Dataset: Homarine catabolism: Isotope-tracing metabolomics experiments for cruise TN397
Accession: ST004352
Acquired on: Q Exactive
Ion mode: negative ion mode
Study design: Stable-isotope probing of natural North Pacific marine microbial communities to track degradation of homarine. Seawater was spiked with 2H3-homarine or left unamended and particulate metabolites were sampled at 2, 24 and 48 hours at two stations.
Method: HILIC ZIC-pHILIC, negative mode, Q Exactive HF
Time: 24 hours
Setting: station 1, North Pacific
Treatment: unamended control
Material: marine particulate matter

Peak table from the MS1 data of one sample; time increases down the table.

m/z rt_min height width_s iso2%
89.0134 22.43 3.7e5 37 -
119.0241 22.43 3.2e5 38 -
160.0509 22.43 3.0e5 38 -
94.0287 22.43 2.9e5 30 -
120.0193 22.43 2.6e5 38 -
173.0463 22.43 2.1e5 32 -
117.0197 22.43 2.1e5 12 -
127.0503 22.43 1.9e5 34 -
108.0557 22.43 1.8e5 57 -
110.0237 22.43 1.6e5 39 -
147.0304 22.43 1.3e5 32 -
94.0400 22.43 1.2e5 36 -
204.0888 22.43 1.1e5 40 -
174.0779 22.43 1.0e5 24 -
61.9981 22.43 1.0e5 24 -
210.0784 22.43 9.2e4 38 -
124.0142 22.43 6.1e4 16 -
153.0662 22.43 5.8e4 16 -
110.0369 22.43 5.2e4 22 -
123.0667 22.43 5.2e4 9 -
124.0394 22.43 5.0e4 16 -
61.0018 22.45 2.4e5 6 -
61.0099 22.45 1.5e5 7 -
213.0736 22.45 8.6e4 8 -
96.9590 22.46 5.0e5 4 -
147.0556 22.46 6.9e4 54 -
88.0393 22.46 6.0e4 24 -
122.0431 22.46 4.5e4 7 -
115.0139 22.48 1.0e5 30 -
164.0823 22.48 9.9e4 19 -
108.0444 22.48 8.3e4 44 -
226.9584 22.48 4.4e4 17 -
205.1598 22.48 4.2e4 5 -
104.0243 22.49 1.6e5 9 -
172.0510 22.49 8.2e4 31 -
96.0318 22.49 5.7e4 10 -
97.0396 22.51 5.8e5 16 -
65.9974 22.51 5.3e5 37 -
111.0553 22.51 4.8e5 25 -
111.0190 22.51 3.9e5 39 -
116.0244 22.51 3.4e5 36 -
138.0664 22.51 3.2e5 37 -
161.0462 22.51 3.1e5 37 -
67.0289 22.51 3.1e5 39 -
189.0778 22.51 3.0e5 37 -
177.0776 22.51 3.0e5 37 -
140.0457 22.51 2.8e5 37 -
152.0458 22.51 2.7e5 37 -
164.0459 22.51 2.7e5 31 -
166.0616 22.51 2.5e5 37 -
146.0352 22.51 2.4e5 37 -
150.0301 22.51 2.2e5 38 -
139.0504 22.51 2.1e5 37 -
138.0300 22.51 1.9e5 8 -
193.0727 22.51 1.7e5 36 -
134.0714 22.51 1.7e5 36 -
174.0667 22.51 1.6e5 25 -
151.0506 22.51 1.5e5 30 -
191.0571 22.51 1.4e5 29 -
151.0617 22.51 1.3e5 35 -
149.0348 22.51 1.2e5 14 -
93.0447 22.51 1.2e5 6 -
115.0292 22.51 1.0e5 15 -
143.0355 22.51 1.0e5 14 -
159.0305 22.51 9.2e4 30 -
191.0934 22.51 8.9e4 34 -
141.0297 22.51 8.6e4 28 -
89.9798 22.51 8.4e4 43 -
118.0037 22.51 7.3e4 41 -
189.0414 22.51 5.3e4 22 -
126.0664 22.51 4.3e4 14 -
117.0197 22.52 1.6e5 5 -
167.0568 22.52 7.8e4 41 -
141.0660 22.52 7.1e4 39 -
164.0653 22.52 6.9e4 25 -
84.0444 22.52 6.3e4 64 -
115.0027 22.52 4.8e4 19 -
99.0189 22.54 5.3e5 27 -
73.0158 22.54 5.2e5 35 -
133.0510 22.54 5.0e5 85 -
109.0033 22.54 7.6e4 27 -
249.9705 22.54 6.5e4 5 -
256.9469 22.54 5.5e4 7 -
192.0523 22.54 4.6e4 11 -
112.0394 22.55 1.4e5 18 -
188.0574 22.55 1.2e5 30 -
162.0302 22.55 8.6e4 30 -
61.0363 22.55 8.0e4 32 -
232.0840 22.55 8.0e4 34 -
80.0243 22.55 7.6e4 44 -
190.0618 22.55 7.6e4 52 -
167.0456 22.55 7.0e4 21 -
156.0407 22.55 6.4e4 12 -
83.0320 22.55 5.5e4 6 -
194.0567 22.55 5.4e4 18 -
178.0729 22.55 5.4e4 11 -
139.0616 22.55 5.0e4 29 -
158.0158 22.55 4.6e4 16 -
92.0324 22.57 1.4e5 50 -
205.0728 22.57 1.2e5 39 -
